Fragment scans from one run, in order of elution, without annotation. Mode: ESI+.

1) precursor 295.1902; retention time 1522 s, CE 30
strong (>30%): 69.3747 148.0356 223.1350 285.8634

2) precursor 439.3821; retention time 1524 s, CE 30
strong (>30%): 53.2997 74.6938 97.6354 102.1283 119.7698 267.4207

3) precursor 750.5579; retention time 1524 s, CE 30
strong (>30%): 88.1120

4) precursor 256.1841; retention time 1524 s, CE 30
strong (>30%): 194.0096 244.8246 256.1849

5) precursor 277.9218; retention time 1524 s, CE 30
strong (>30%): 107.9670
medium (5-30%): 90.7454 117.2332 132.1382 146.1538 209.3607

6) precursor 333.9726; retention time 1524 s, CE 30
strong (>30%): 53.5552 69.5248 70.4981 104.9924 130.7979

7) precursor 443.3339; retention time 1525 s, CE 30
strong (>30%): 443.3350
medium (5-30%): 76.0399 138.0163 226.2237

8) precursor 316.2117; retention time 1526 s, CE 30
strong (>30%): 67.0373 102.0916 145.9301 316.2149

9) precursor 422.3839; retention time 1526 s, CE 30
strong (>30%): 58.5676 75.4834 107.9665 135.8638

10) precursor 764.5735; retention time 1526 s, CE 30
strong (>30%): 102.1275
weak (<5%): 138.1022 163.8519 171.9625 248.9310 407.7592 740.9834

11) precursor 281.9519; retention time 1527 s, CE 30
strong (>30%): 54.0615 60.8895 104.9921 257.2070

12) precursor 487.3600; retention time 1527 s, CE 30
strong (>30%): 487.3630
medium (5-30%): 54.2263 62.5951 63.2709 65.0137 85.2395 141.5287 174.2277 184.4234 220.4859 437.9908

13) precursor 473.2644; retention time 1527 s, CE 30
strong (>30%): 59.0604
medium (5-30%): 166.8532 268.0002 295.7207

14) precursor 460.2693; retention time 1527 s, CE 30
strong (>30%): 119.0850 159.0650 383.3151
medium (5-30%): 210.9830

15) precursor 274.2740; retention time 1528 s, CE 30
strong (>30%): 274.2735
medium (5-30%): 53.1761 78.0383 107.9668 147.5342 229.5723 242.4726

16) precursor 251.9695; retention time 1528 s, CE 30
strong (>30%): 102.1277
medium (5-30%): 53.1586 62.4681 67.6118 71.7901 94.4988 244.5356

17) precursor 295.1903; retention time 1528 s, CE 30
strong (>30%): 55.3113 85.9728 89.6469 99.4669 163.6107 237.1066 251.6449 291.0541

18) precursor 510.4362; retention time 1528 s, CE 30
strong (>30%): 73.6273 101.2679 122.7801 127.1944 218.1355

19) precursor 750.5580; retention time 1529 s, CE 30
strong (>30%): 88.1120

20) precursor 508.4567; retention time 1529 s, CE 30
strong (>30%): 54.9828 88.1119 118.1222 199.9280 352.7218

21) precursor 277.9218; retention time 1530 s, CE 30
strong (>30%): 107.9666
medium (5-30%): 133.1595 146.1540 164.1796 244.9082 249.0692

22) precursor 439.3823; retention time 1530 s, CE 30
strong (>30%): 107.8314 207.7436 335.4975 348.3349

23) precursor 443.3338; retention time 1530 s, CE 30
strong (>30%): 443.3352
medium (5-30%): 51.0213 68.5322 114.3592

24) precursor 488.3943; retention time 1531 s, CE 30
strong (>30%): 63.0289 94.9782 132.0688 352.2852

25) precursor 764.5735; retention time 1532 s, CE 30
strong (>30%): 102.1275
weak (<5%): 153.9194 719.5020

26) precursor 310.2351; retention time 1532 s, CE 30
strong (>30%): 310.2355
medium (5-30%): 65.0631

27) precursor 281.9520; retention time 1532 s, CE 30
strong (>30%): 64.4291 104.9915 249.4258

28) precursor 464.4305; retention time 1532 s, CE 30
strong (>30%): 74.0962
medium (5-30%): 137.6510 147.1118 419.9789

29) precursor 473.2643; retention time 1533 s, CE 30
strong (>30%): 59.0602
medium (5-30%): 259.3153 320.8924 415.7857

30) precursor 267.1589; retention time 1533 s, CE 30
strong (>30%): 57.3235 101.6362 199.0811

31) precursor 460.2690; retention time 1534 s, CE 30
strong (>30%): 119.0858 159.0650 383.3152
medium (5-30%): 189.2259 194.2352 289.0990

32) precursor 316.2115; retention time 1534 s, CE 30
strong (>30%): 125.4202 210.0999 316.2086

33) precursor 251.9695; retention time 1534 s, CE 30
strong (>30%): 52.2029 69.9502 102.1275 119.2712 168.0981 202.3082

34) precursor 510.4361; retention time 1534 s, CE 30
strong (>30%): 75.2730 79.0592 90.7788 121.6230 134.1207 310.8590

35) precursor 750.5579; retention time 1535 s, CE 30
strong (>30%): 88.1120

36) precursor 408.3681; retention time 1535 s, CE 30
strong (>30%): 124.4918 194.3657 329.2493 340.0038

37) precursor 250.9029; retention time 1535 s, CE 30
strong (>30%): 107.9666 132.1385 133.1418
medium (5-30%): 119.1259 185.7809

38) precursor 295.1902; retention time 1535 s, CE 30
strong (>30%): 53.5737 59.9374 73.6735 132.3534 138.9223 226.1098 226.5030

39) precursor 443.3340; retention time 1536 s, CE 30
strong (>30%): 443.3350
medium (5-30%): 128.1709 228.8313 281.0703 354.0971

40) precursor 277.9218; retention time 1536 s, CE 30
strong (>30%): 107.9666
medium (5-30%): 59.5499 113.3325 121.4100 132.6121 146.1546 228.7690

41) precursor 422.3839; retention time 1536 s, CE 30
strong (>30%): 195.1226 195.9394 298.3088 340.6539 347.3845

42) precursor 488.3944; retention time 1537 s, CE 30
strong (>30%): 55.0269 66.9202 180.8829

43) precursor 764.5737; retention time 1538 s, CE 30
strong (>30%): 102.1275
weak (<5%): 202.1416 224.9235 397.6513

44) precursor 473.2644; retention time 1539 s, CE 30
strong (>30%): 59.0602
medium (5-30%): 56.5550 64.1267 73.6674 220.4628 248.9362 309.3981 322.5752

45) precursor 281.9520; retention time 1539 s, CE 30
strong (>30%): 104.9920 105.9596

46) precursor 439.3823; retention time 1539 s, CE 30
strong (>30%): 89.0596 100.8905 115.0121 131.9381 325.0213

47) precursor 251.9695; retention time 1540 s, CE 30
strong (>30%): 102.1277
medium (5-30%): 74.2563 79.6729

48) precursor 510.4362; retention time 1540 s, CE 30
strong (>30%): 56.5378 59.8575 63.4490 125.7265 180.3399 228.7618 298.4839 437.0095

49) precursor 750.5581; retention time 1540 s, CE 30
strong (>30%): 88.1120

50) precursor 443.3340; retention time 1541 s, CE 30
strong (>30%): 443.3338
medium (5-30%): 91.1074 165.0389 331.2892 367.3476

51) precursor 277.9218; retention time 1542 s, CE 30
strong (>30%): 107.9667 146.1539
medium (5-30%): 53.9807 96.1665

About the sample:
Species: Caenorhabditis elegans
Instrument: Thermo Orbitrap ID-X Tribrid
Method: positive mode lipidomics, C18
Time: day 1 adult
Material: whole worms (day 1 adults)
Genotype: osm-8(dr170) mutant
Medium: NGM plates with OP50, 51 mM NaCl
Run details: sample source: C.Elegans tissue
Dataset: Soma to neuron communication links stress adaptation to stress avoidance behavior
